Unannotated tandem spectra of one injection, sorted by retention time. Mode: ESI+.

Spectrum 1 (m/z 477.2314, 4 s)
strong (>30%): 155.072
medium (5-30%): 173.083 217.110 111.045 389.183 156.076 477.238 129.056
weak (<5%): 261.137 391.828 427.319 266.245 85.040 118.840 101.060

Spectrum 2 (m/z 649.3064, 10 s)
strong (>30%): 155.070 173.084 217.110
medium (5-30%): 649.309 111.045 298.916
weak (<5%): 342.191 129.056 97.962 83.050

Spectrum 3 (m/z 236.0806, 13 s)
strong (>30%): 213.922
medium (5-30%): 169.933 236.080 203.938 155.072 183.912 201.923 231.933 163.030 219.932 193.100 214.927 214.089 173.083
weak (<5%): 90.978 89.061 185.930 111.045

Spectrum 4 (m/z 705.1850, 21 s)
strong (>30%): 365.105 705.184 201.934 201.963
medium (5-30%): 112.896 140.911 114.893 212.851 527.158 196.878
weak (<5%): 166.950 381.078 222.987

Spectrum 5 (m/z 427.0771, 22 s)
strong (>30%): 279.038 243.017 321.049 307.033 201.007 261.028 219.017 297.049
medium (5-30%): 177.007 158.996 98.977 143.002 136.062 367.054 161.012 298.051 84.912 116.986 189.007 170.997 280.042 427.082

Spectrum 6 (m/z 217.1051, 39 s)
strong (>30%): 217.105 155.070 173.081
medium (5-30%): 111.044 129.055 83.050 101.060
weak (<5%): 174.084 199.096 156.074 89.060 85.029 127.075 200.043 112.048 85.065

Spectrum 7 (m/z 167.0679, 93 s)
strong (>30%): 126.091
medium (5-30%): 84.960 116.966 139.982 127.075 167.070 102.971 144.963
weak (<5%): 149.071 149.024 124.077 120.982

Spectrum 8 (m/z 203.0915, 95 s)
strong (>30%): 111.044 129.055 101.060 203.094 83.050 147.065
medium (5-30%): 130.060 112.048 123.081 102.065
weak (<5%): 157.086 175.089 139.077 185.084 161.109

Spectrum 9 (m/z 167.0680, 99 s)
strong (>30%): 126.091
medium (5-30%): 84.960 116.966 139.982 167.068 127.075
weak (<5%): 149.071 102.971 127.095 123.092

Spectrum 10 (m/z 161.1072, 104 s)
strong (>30%): 161.107 139.982
medium (5-30%): 116.966 80.946 138.986 137.987
weak (<5%): 115.970 114.971 146.084 98.956

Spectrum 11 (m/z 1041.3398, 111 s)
strong (>30%): 463.086 701.167 573.120 551.139 335.038 423.092 313.057 295.046 279.081 702.168
medium (5-30%): 467.059 445.074 552.143 485.071 574.121 464.100 424.101 151.036 807.242
weak (<5%): 529.163 336.045 296.053

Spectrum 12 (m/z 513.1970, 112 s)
strong (>30%): 279.081
medium (5-30%): 151.034 257.050 280.084 257.099 173.018 259.075
weak (<5%): 173.081 253.055 258.051

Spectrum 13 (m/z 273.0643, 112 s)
strong (>30%): 163.028 273.064
medium (5-30%): 181.038 119.002 135.117 137.012 100.991 145.017 255.053
weak (<5%): 164.031 107.086 93.070

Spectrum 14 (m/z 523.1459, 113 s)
strong (>30%): 289.036
medium (5-30%): 179.000 288.028 290.039 271.026 291.037
weak (<5%): 306.039 307.045

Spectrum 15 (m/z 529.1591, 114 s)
strong (>30%): 295.053 313.057 529.156 297.036
medium (5-30%): 185.010 296.057 314.066 225.008 293.038 186.997 294.041
weak (<5%): 313.024

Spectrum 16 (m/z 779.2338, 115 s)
strong (>30%): 545.121
medium (5-30%): 457.069 546.126 413.080 439.057 417.074 547.128
weak (<5%): 458.080 329.026 347.036 419.066

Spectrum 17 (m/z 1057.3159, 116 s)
strong (>30%): 589.093 279.081
medium (5-30%): 590.096 439.062 429.110 567.109 301.063 151.035 461.048 311.020
weak (<5%): 280.089 823.218

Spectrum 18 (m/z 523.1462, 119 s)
strong (>30%): 289.036
medium (5-30%): 179.000 288.028 290.039 271.026 291.038
weak (<5%): 306.039 289.006 307.045 288.992

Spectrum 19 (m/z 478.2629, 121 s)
strong (>30%): 257.099
medium (5-30%): 155.072 433.213 258.106 252.062 127.941 330.207 402.072

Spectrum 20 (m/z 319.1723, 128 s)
strong (>30%): 319.172

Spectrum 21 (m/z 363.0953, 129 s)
strong (>30%): 273.064 163.028 291.075
medium (5-30%): 317.090 274.072 181.041 255.058 292.083 273.037 119.003
weak (<5%): 102.093 145.019

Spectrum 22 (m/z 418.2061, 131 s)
strong (>30%): 140.068
medium (5-30%): 123.092 149.073 141.072
weak (<5%): 271.159 173.083 155.072

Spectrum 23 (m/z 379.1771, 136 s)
strong (>30%): 379.175
medium (5-30%): 362.121 188.079
weak (<5%): 214.059 363.125 114.128 336.144 189.085 207.054 335.139 233.070 301.164 173.081 271.154

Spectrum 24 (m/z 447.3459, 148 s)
strong (>30%): 301.059 319.070
medium (5-30%): 182.190 183.197
weak (<5%): 273.069 301.011 203.025 163.030 229.042

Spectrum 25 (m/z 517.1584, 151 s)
strong (>30%): 301.059 319.070
medium (5-30%): 302.062
weak (<5%): 320.073

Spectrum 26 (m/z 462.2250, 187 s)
strong (>30%): 123.092
medium (5-30%): 149.073 271.155 124.095 314.160 297.134 166.100
weak (<5%): 192.077 108.070 106.065 155.072

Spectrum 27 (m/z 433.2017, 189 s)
strong (>30%): 155.070
medium (5-30%): 173.081 217.107 111.044 433.208 156.073 389.180 83.050
weak (<5%): 127.075 129.055

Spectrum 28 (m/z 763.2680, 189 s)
strong (>30%): 401.112 273.064
medium (5-30%): 291.075 402.115 163.028 274.068
weak (<5%): 292.078

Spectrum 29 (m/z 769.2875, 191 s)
strong (>30%): 407.128 279.081
medium (5-30%): 385.147 408.132 253.055 297.044 259.075 386.151 151.034
weak (<5%): 407.077 280.085 173.019

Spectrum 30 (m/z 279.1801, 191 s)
strong (>30%): 219.076 103.076 157.086 111.044 217.107 237.087 155.070 173.081
medium (5-30%): 89.060 193.097 107.072 129.055 175.097 129.091 175.050 201.112 149.023 261.133 101.060 147.055 263.149 83.050

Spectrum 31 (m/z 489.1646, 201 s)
strong (>30%): 251.080 489.164 273.064 361.117 163.028
medium (5-30%): 252.083 291.075 255.053 145.017 181.038 362.120 207.054 274.068
weak (<5%): 317.091

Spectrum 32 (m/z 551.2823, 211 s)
strong (>30%): 551.282
weak (<5%): 273.064

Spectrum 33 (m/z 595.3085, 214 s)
strong (>30%): 595.309
weak (<5%): 123.093

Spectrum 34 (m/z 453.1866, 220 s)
strong (>30%): 219.076 155.070 173.081 217.107
medium (5-30%): 261.133 111.044 220.079 237.087 175.050 156.073 453.187 281.113 83.050 218.110 129.055
weak (<5%): 89.060 263.102 174.084 193.097 127.075 435.175 262.136

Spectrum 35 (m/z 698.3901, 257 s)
strong (>30%): 155.070 173.081
medium (5-30%): 217.107 89.060 111.044 156.074 133.086 261.133 698.395 389.180 137.060 83.050 433.206 174.084 218.110
weak (<5%): 127.075 199.096 477.232 129.055 390.183 101.060 653.338

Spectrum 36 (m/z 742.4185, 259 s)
strong (>30%): 155.070 173.081
medium (5-30%): 217.107 89.060 111.044 156.074 742.422 261.133 133.086 389.180 137.060 433.206 83.050 477.233 174.084
weak (<5%): 697.364 218.110 127.075 199.096 129.055 109.065 390.184

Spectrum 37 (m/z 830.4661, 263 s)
strong (>30%): 155.070 173.081
medium (5-30%): 89.060 217.107 111.044 156.074 133.086 261.133 137.060 389.180 830.473 83.050 433.207 199.096 129.055 477.233
weak (<5%): 87.045 174.084 109.065 127.075 181.086 218.110

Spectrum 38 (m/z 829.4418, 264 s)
strong (>30%): 155.070 173.081
medium (5-30%): 89.060 217.107 111.044 133.086 261.133 389.180 137.060 156.073 83.050 433.206 199.096
weak (<5%): 87.045 477.232 127.075 129.055 109.065 181.086 101.060 174.084

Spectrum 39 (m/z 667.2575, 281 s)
strong (>30%): 667.258
medium (5-30%): 155.070 217.107 173.081 225.043 219.076 103.076
weak (<5%): 111.044 433.206 89.060 389.180 519.191 493.215 147.102 261.132 83.050 133.086 227.022 175.089 501.181 345.153 405.162

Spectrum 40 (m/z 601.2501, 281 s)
strong (>30%): 155.070 219.076 193.097 149.071 173.081
medium (5-30%): 217.107 261.133 111.044 321.144 435.176 175.086 259.107 365.170 220.079 156.073 303.134 103.076 175.050 89.060 601.246 194.100 237.087

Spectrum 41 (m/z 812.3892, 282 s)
strong (>30%): 155.070 173.081 217.107 433.206
medium (5-30%): 111.044 389.180 156.073 649.305 259.107 434.209 129.055 174.084 218.110 797.369 261.133 345.154
weak (<5%): 83.050 561.254 605.281 199.096 390.183 101.060

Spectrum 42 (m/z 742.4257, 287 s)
strong (>30%): 155.070 173.081 217.107 111.044
medium (5-30%): 89.060 101.060 261.133 129.055 133.086 259.107 193.097 433.207 219.076 227.127 156.074 365.170 83.050 149.071 137.060 389.180 199.096 373.186

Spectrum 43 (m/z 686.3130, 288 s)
strong (>30%): 155.070 219.076 217.107 173.081
medium (5-30%): 389.180 261.133 669.286 111.044 433.206 435.175 281.113 220.079 156.073 670.289 325.139 477.232 237.087 263.102 390.183 218.110 83.050
weak (<5%): 107.070

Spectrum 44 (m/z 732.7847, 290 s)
strong (>30%): 376.133 155.070 219.076
medium (5-30%): 217.107 156.073 220.079 377.135 173.081 218.110 435.215 111.044 273.064 434.210 251.080 715.318 221.082 174.084 219.109 157.075 107.070 433.207 281.113

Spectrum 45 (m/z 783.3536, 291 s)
strong (>30%): 155.070 173.081 111.044 217.107
medium (5-30%): 259.107 617.279 401.180 185.081 149.071 129.055 783.353 433.207 229.107 83.050 193.100 618.284 365.170 231.113 156.074 99.044 101.060 389.180

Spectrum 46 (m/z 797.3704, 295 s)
strong (>30%): 155.070 259.107
medium (5-30%): 173.081 217.107 111.044 231.112 193.097 303.133 149.071 797.368 260.110 213.102 83.050 156.073 175.050 241.097 433.207 365.170 129.055 475.206
weak (<5%): 261.134 215.118

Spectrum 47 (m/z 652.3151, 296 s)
strong (>30%): 155.070 156.073
medium (5-30%): 217.107 173.081 111.044 157.075 218.110 174.084 219.112 83.050 652.314 112.047 127.075 175.086
weak (<5%): 607.285 129.055

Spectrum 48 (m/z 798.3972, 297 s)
strong (>30%): 155.070 173.081
medium (5-30%): 217.107 111.044 259.107 156.073 781.384 83.050 261.133 193.097 231.112 433.206 389.180
weak (<5%): 260.111 89.060 303.133 129.055 149.071 127.075 218.110 174.084 199.096

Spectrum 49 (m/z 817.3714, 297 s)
strong (>30%): 155.070 219.076 193.097
medium (5-30%): 173.081 217.107 149.071 259.107 111.044 389.180 365.170 261.133 175.086 321.145 156.074 213.102 303.133 175.050 220.079 83.050
weak (<5%): 433.207 194.100 817.362

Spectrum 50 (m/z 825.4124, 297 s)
strong (>30%): 155.070 173.081
medium (5-30%): 217.107 111.044 89.060 156.073 83.050 261.133 389.180 433.206 129.055
weak (<5%): 127.075 199.096 137.060 133.086 174.084

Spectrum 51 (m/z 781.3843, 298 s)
strong (>30%): 155.070 173.081
medium (5-30%): 217.107 111.044 156.073 83.050 89.060 261.133 129.055 127.075
weak (<5%): 433.206 389.180 137.060 199.096 133.086 101.060

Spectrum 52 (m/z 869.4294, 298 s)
strong (>30%): 155.070 173.081
medium (5-30%): 217.107 111.044 89.060 156.073 261.133 83.050 433.206 137.060 389.180 127.075 133.086
weak (<5%): 129.055 199.096

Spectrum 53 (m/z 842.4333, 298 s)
strong (>30%): 155.070 173.081
medium (5-30%): 217.107 111.044 89.060 156.073 261.133 83.050 389.180 433.206 825.410 137.060
weak (<5%): 199.096 127.075 129.055 133.086 218.110 174.084

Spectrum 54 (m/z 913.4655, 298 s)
strong (>30%): 155.070 173.081
medium (5-30%): 217.107 111.044 89.060 261.133 156.073 83.050 133.086 137.060 199.096 433.206 389.180
weak (<5%): 129.055 127.075

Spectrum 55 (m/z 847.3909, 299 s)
strong (>30%): 847.392 200.237
weak (<5%): 201.240 155.070

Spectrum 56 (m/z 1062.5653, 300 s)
strong (>30%): 155.070 173.081
medium (5-30%): 217.107 89.060 111.044 261.133 133.086 137.060 156.073 83.050 199.096 129.055 433.206
weak (<5%): 181.086 389.180 127.075 109.065 87.045

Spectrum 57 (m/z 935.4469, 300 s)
strong (>30%): 935.445
weak (<5%): 155.072 251.084 156.076 173.083 111.045

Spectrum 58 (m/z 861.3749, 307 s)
strong (>30%): 155.070 219.076 149.071 217.107 193.097
medium (5-30%): 259.107 365.170 173.081 111.044 433.206 156.073 241.097 175.087 303.134 231.113 107.071 281.113 347.159 83.050 261.133 861.375 220.080

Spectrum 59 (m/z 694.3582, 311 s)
strong (>30%): 155.070
medium (5-30%): 173.081 217.107 111.044 156.074 649.307 83.050 401.180 129.055 261.133
weak (<5%): 218.110 127.075 174.084 433.206 389.180 199.096 650.309 83.086 402.184 101.060

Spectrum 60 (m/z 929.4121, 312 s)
strong (>30%): 155.070 219.076 217.107
medium (5-30%): 173.081 111.044 433.206 156.073 261.133 83.050 389.180 649.306 281.113
weak (<5%): 220.079 129.055 107.070 127.075 435.174 263.102 325.139 218.110 199.096 434.210

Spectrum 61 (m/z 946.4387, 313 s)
strong (>30%): 155.070 219.076 217.107
medium (5-30%): 173.081 433.206 111.044 156.073 261.133 281.113 649.306 389.180 83.050 220.079
weak (<5%): 435.174 107.071 199.096 263.102 434.209 129.055 218.110 929.412 325.139

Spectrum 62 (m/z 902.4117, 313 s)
strong (>30%): 155.070 219.076 217.107 173.081
medium (5-30%): 111.044 433.206 389.180 261.133 156.074 885.384 605.280 220.080 281.113 435.175 83.050 263.102
weak (<5%): 129.055 127.075 237.086 218.110 886.388 199.096

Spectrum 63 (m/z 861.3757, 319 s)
strong (>30%): 155.070 219.076 217.107 259.107 149.071 193.097 173.081
medium (5-30%): 365.170 111.044 433.206 323.113 213.102 261.133 175.086 107.070 175.050 156.073 231.112 241.097 83.050 129.055 303.133

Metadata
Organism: Homo sapiens
Instrument: Q Exactive
Preparation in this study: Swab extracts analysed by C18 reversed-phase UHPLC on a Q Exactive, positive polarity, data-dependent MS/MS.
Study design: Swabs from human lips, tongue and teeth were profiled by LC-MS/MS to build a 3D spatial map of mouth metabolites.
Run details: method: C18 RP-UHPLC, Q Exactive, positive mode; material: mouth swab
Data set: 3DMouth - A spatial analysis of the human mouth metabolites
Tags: Human, Swab, Mouth, Teeth
Repository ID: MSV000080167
